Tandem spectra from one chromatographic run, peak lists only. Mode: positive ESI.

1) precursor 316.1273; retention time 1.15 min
| m/z | rel. int. |
|---|---|
| 149.060 | 999 |
| 150.066 | 194 |
| 105.034 | 185 |
| 186.066 | 48 |
| 172.105 | 40 |
| 183.003 | 40 |

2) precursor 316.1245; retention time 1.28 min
| m/z | rel. int. |
|---|---|
| 149.059 | 999 |
| 105.033 | 210 |
| 150.063 | 161 |
| 174.128 | 58 |
| 107.041 | 51 |
| 194.056 | 49 |
| 296.191 | 49 |
| 139.076 | 47 |
| 150.032 | 47 |
| 151.063 | 47 |
| 263.003 | 47 |
| 203.066 | 45 |
| 208.002 | 45 |
| 234.882 | 45 |
| 111.118 | 42 |
| 277.217 | 42 |

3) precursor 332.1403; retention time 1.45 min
| m/z | rel. int. |
|---|---|
| 149.059 | 999 |
| 105.034 | 302 |
| 150.063 | 200 |
| 266.893 | 68 |
| 267.267 | 68 |
| 293.252 | 63 |
| 185.159 | 60 |
| 99.082 | 58 |
| 295.186 | 58 |
| 106.037 | 55 |
| 316.190 | 55 |
| 201.084 | 53 |
| 310.051 | 53 |
| 247.106 | 50 |
| 295.084 | 50 |

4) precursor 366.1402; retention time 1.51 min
| m/z | rel. int. |
|---|---|
| 366.138 | 999 |
| 243.100 | 160 |
| 285.275 | 146 |
| 105.066 | 113 |
| 358.241 | 113 |
| 320.162 | 108 |
| 315.893 | 104 |
| 195.102 | 99 |
| 309.026 | 99 |
| 277.097 | 94 |

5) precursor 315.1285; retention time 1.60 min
| m/z | rel. int. |
|---|---|
| 149.059 | 999 |
| 105.034 | 280 |
| 150.063 | 165 |
| 137.064 | 108 |
| 116.052 | 90 |
| 294.909 | 90 |
| 265.139 | 83 |
| 132.103 | 79 |
| 139.115 | 79 |
| 248.079 | 79 |
| 271.264 | 79 |
| 287.078 | 75 |
| 218.130 | 72 |
| 227.131 | 72 |
| 106.036 | 68 |
| 262.900 | 68 |
| 271.084 | 68 |
| 276.019 | 68 |
| 298.286 | 68 |
| 313.221 | 65 |

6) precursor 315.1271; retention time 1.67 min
| m/z | rel. int. |
|---|---|
| 149.059 | 999 |
| 295.200 | 175 |
| 150.062 | 151 |
| 105.033 | 148 |
| 151.068 | 95 |
| 273.025 | 77 |
| 297.054 | 71 |
| 141.092 | 65 |
| 114.094 | 62 |
| 177.090 | 62 |
| 180.017 | 59 |
| 255.226 | 59 |
| 279.235 | 59 |
| 118.096 | 56 |
| 126.049 | 56 |
| 259.062 | 56 |
| 296.075 | 56 |
| 313.227 | 56 |
| 225.048 | 50 |

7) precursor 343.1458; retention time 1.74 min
| m/z | rel. int. |
|---|---|
| 163.075 | 999 |
| 105.033 | 287 |
| 164.078 | 214 |
| 149.059 | 66 |
| 333.116 | 64 |
| 301.153 | 57 |
| 327.087 | 57 |
| 205.039 | 55 |
| 257.008 | 50 |
| 269.136 | 48 |
| 327.029 | 48 |
| 331.213 | 46 |
| 164.000 | 43 |
| 231.055 | 43 |
| 264.104 | 43 |
| 295.203 | 43 |

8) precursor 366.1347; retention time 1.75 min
| m/z | rel. int. |
|---|---|
| 243.098 | 999 |
| 236.145 | 729 |
| 364.223 | 675 |
| 299.093 | 648 |
| 199.057 | 621 |
| 189.127 | 540 |
| 122.033 | 513 |
| 246.045 | 513 |
| 289.079 | 513 |
| 297.960 | 513 |

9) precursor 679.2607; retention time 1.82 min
| m/z | rel. int. |
|---|---|
| 365.133 | 999 |
| 337.104 | 366 |
| 338.106 | 164 |
| 366.137 | 148 |
| 556.498 | 79 |
| 137.062 | 76 |
| 589.095 | 76 |
| 149.057 | 69 |
| 279.010 | 69 |
| 285.171 | 69 |
| 365.305 | 69 |
| 394.204 | 69 |
| 520.056 | 69 |
| 386.060 | 66 |
| 463.095 | 66 |
| 334.220 | 63 |
| 500.004 | 63 |
| 568.868 | 63 |
| 677.384 | 63 |
| 298.145 | 60 |
| 380.137 | 60 |
| 575.384 | 60 |
| 367.127 | 50 |

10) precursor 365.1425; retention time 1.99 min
| m/z | rel. int. |
|---|---|
| 167.068 | 999 |
| 149.020 | 413 |
| 363.184 | 360 |
| 173.090 | 320 |
| 176.059 | 306 |
| 363.226 | 306 |
| 106.982 | 280 |
| 258.042 | 280 |
| 307.117 | 280 |
| 325.140 | 280 |
| 243.100 | 266 |
| 313.100 | 266 |
| 141.130 | 253 |
| 195.093 | 253 |
| 215.067 | 253 |
| 267.264 | 253 |
| 342.238 | 240 |

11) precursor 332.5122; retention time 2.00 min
| m/z | rel. int. |
|---|---|
| 149.059 | 999 |
| 105.035 | 278 |
| 150.063 | 161 |
| 315.121 | 155 |
| 120.081 | 133 |
| 137.062 | 121 |
| 316.130 | 114 |
| 326.838 | 74 |
| 168.071 | 71 |
| 315.858 | 71 |
| 146.057 | 68 |
| 308.861 | 68 |
| 313.276 | 68 |
| 290.071 | 65 |
| 157.097 | 62 |
| 231.012 | 62 |
| 299.134 | 62 |
| 110.095 | 59 |
| 169.036 | 59 |
| 223.062 | 59 |
| 314.217 | 59 |
| 317.259 | 59 |

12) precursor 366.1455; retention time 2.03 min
| m/z | rel. int. |
|---|---|
| 129.067 | 999 |
| 140.998 | 899 |
| 173.098 | 866 |
| 278.114 | 766 |
| 301.181 | 766 |
| 305.089 | 733 |
| 163.072 | 699 |
| 167.003 | 699 |
| 227.071 | 699 |
| 123.986 | 666 |
| 163.046 | 666 |
| 187.008 | 666 |
| 217.013 | 666 |
| 223.095 | 666 |
| 303.123 | 666 |
| 140.043 | 633 |
| 181.080 | 633 |
| 214.027 | 633 |
| 305.162 | 633 |
| 313.094 | 633 |
| 323.222 | 633 |
| 341.182 | 633 |

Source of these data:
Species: Homo sapiens
MS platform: maXis
Study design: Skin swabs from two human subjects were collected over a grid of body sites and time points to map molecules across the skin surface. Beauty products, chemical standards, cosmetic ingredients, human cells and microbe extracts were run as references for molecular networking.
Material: skin swab
Data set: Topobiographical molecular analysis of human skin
